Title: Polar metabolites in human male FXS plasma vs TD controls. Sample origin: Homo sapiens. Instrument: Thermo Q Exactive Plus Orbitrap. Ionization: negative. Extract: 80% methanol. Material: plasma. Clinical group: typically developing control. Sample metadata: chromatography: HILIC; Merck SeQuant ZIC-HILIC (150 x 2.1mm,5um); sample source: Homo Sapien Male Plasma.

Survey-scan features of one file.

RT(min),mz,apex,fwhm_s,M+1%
9.85,232.924,4.3e6,85,-
9.85,292.892,1.9e6,88,-
9.85,174.954,1.3e6,102,-
9.87,172.957,1.8e7,102,-
9.89,132.056,1.4e6,19,-
9.89,310.902,1.2e6,88,-
9.92,135.029,1.3e6,12,-
9.92,315.042,4.2e6,13,11
9.97,94.979,2.4e7,14,-
9.99,134.046,5.9e6,23,-
10.06,94.979,2.5e7,9,-
10.06,83.024,1.0e6,14,-
10.11,76.969,6.6e6,19,-
10.11,95.979,1.4e6,22,-
10.18,109.039,2.1e6,6,-
10.28,134.046,5.4e6,6,-
10.33,132.056,2.0e6,12,9
10.33,109.039,1.4e6,9,-
10.33,91.029,8.6e5,12,-
10.38,76.969,6.3e6,9,-
10.38,199.969,4.9e6,14,3
10.40,95.979,1.3e6,4,-
10.42,76.969,5.9e6,4,-
10.45,94.979,2.3e7,7,-
10.45,128.034,1.3e6,29,-
10.47,95.979,1.3e6,14,-
10.52,131.034,9.2e5,30,7
10.59,154.946,6.4e6,32,-
10.62,109.039,1.4e6,6,6
10.66,76.969,5.8e6,30,-
10.74,94.979,2.1e7,10,-
10.74,88.987,1.4e6,12,-
10.76,96.959,1.8e7,4,-
10.76,406.903,1.4e6,6,20
10.76,135.944,8.9e5,7,-
10.79,270.926,9.1e5,12,-
10.81,134.046,5.7e6,17,-
10.81,83.024,9.2e5,6,-
10.81,252.915,5.1e6,10,-
10.83,106.040,9.8e6,6,5
10.83,107.035,7.1e6,6,4
10.83,145.051,2.8e6,6,8
10.83,131.035,2.3e6,4,8
10.83,132.056,2.2e6,7,8
10.83,118.040,1.6e6,4,-
10.83,122.035,1.5e6,6,-
10.83,90.008,1.3e6,6,-
10.83,121.051,1.3e6,6,-
10.83,134.035,1.3e6,6,-
10.83,157.051,1.3e6,6,-
10.83,130.040,1.2e6,6,-
10.83,95.979,1.2e6,17,-
10.83,148.051,1.2e6,6,-
10.83,91.029,1.2e6,7,-
10.83,171.067,1.1e6,6,9
10.83,120.056,1.1e6,6,-
10.83,133.051,9.8e5,6,-
10.83,163.062,9.6e5,6,-
10.83,136.051,8.8e5,6,-
10.83,159.067,8.3e5,6,-
10.86,96.959,7.6e7,12,0
10.86,174.937,1.0e7,9,-
10.86,133.013,2.8e6,10,4
10.86,128.034,1.1e6,12,-
10.86,216.909,9.9e5,13,-
10.86,138.970,8.6e5,12,-
10.88,194.927,7.4e6,7,-
10.88,161.045,3.3e6,51,-
10.95,133.013,1.8e6,14,-
10.96,372.971,1.1e6,6,14
10.98,191.019,5.8e7,13,7
10.98,111.008,8.1e6,13,5
10.98,87.007,1.0e6,12,-
11.00,173.008,5.8e6,12,7
11.00,129.018,4.1e6,12,6
11.00,85.028,2.1e6,14,3
11.02,134.046,5.6e6,6,-
11.07,109.039,9.4e5,13,-
11.10,94.979,2.3e7,7,-
11.12,95.979,1.2e6,16,-
11.12,128.034,1.1e6,20,-
11.17,109.039,1.3e6,4,-
11.24,154.946,5.2e6,16,-
11.26,131.034,1.0e6,17,-
11.26,118.040,9.3e5,26,6
11.29,94.979,2.4e7,13,-
11.29,133.013,1.4e6,12,-
11.34,76.969,6.0e6,16,-
11.36,94.979,2.3e7,16,-
11.39,109.039,1.6e6,12,-
11.48,131.081,1.6e6,20,-
11.55,106.040,6.8e6,26,-
11.55,145.051,1.9e6,10,7
11.55,132.056,1.9e6,49,8
11.55,83.024,1.3e6,12,-
11.55,131.034,1.1e6,148,-
11.55,122.035,9.7e5,12,-
11.55,148.051,9.4e5,20,8
11.58,76.969,5.9e6,13,-
11.60,94.979,2.2e7,4,0
11.70,94.979,2.3e7,10,-
11.75,76.969,6.0e6,6,-
11.77,133.013,9.5e5,72,-
11.94,94.979,2.3e7,13,0
12.18,94.979,2.4e7,13,0
12.30,94.979,2.3e7,10,-
12.37,76.969,6.1e6,16,-
12.37,95.979,1.4e6,94,-
12.47,154.946,7.0e6,243,-
12.49,94.979,2.5e7,12,-
12.49,172.957,1.8e7,93,-
12.49,76.969,5.9e6,7,-
12.52,173.957,1.8e6,91,-
12.52,319.064,1.1e6,17,-
12.54,145.097,6.5e6,20,7
12.57,76.969,6.0e6,4,-
12.59,94.979,2.4e7,10,-
12.64,76.969,6.0e6,7,-
12.71,94.979,2.6e7,9,-
12.76,76.969,5.7e6,7,-
12.76,128.034,1.2e6,194,-
12.81,133.013,1.4e6,23,-
12.86,94.979,2.3e7,7,-
12.93,76.969,5.8e6,10,-
12.93,95.979,1.2e6,12,-
12.98,94.979,2.4e7,12,-
12.98,172.957,1.8e7,32,-
13.00,76.969,5.7e6,23,-
13.07,173.103,4.2e6,22,6
13.07,131.081,1.1e6,22,6
13.17,94.979,2.3e7,14,-
13.53,94.979,2.2e7,10,-
13.53,112.936,4.4e6,13,-
13.58,76.969,5.4e6,14,-
13.70,208.934,2.1e6,6,-
13.70,210.931,8.3e5,6,-
13.72,76.969,5.3e6,4,-
13.89,94.979,2.3e7,13,-
13.89,95.979,1.3e6,123,-
13.92,76.969,5.5e6,10,-
13.92,254.982,9.9e5,13,5
13.99,76.969,5.3e6,6,-
14.04,94.979,2.2e7,9,-
14.11,94.979,2.3e7,13,-
14.11,172.957,1.5e7,22,-
14.11,76.969,5.6e6,10,-
14.23,76.969,5.2e6,10,-
14.33,94.979,2.3e7,12,-
14.35,76.969,5.6e6,7,-
14.45,94.979,2.1e7,6,0
14.45,76.969,5.4e6,12,-
14.52,172.957,1.4e7,10,-
14.62,76.969,5.3e6,12,-
14.69,94.979,2.2e7,10,-
14.69,172.957,1.4e7,7,-
14.79,76.969,5.2e6,9,-
14.88,94.979,2.3e7,10,-
14.93,76.969,5.1e6,12,-
15.12,94.979,2.2e7,12,-
15.17,76.969,4.8e6,10,-
15.17,94.992,9.0e5,17,-
15.27,94.992,8.6e5,6,-
15.32,173.957,1.3e6,38,-
15.37,94.979,1.9e7,6,-
15.39,172.957,1.3e7,9,-
15.41,94.979,2.0e7,6,-
15.41,76.969,4.9e6,12,-
15.51,94.992,9.4e5,6,-
15.56,94.979,2.0e7,12,-
15.58,76.969,4.7e6,12,-
15.70,131.034,1.0e6,85,-
15.78,94.979,2.1e7,12,-
15.78,76.969,4.9e6,6,-
15.92,94.992,1.1e6,6,-
15.97,94.979,2.1e7,10,-
16.00,484.880,1.0e6,114,-
16.11,172.957,1.1e7,14,-
16.14,94.979,2.0e7,10,-
16.19,94.992,1.2e6,12,-
16.33,94.979,2.0e7,9,-
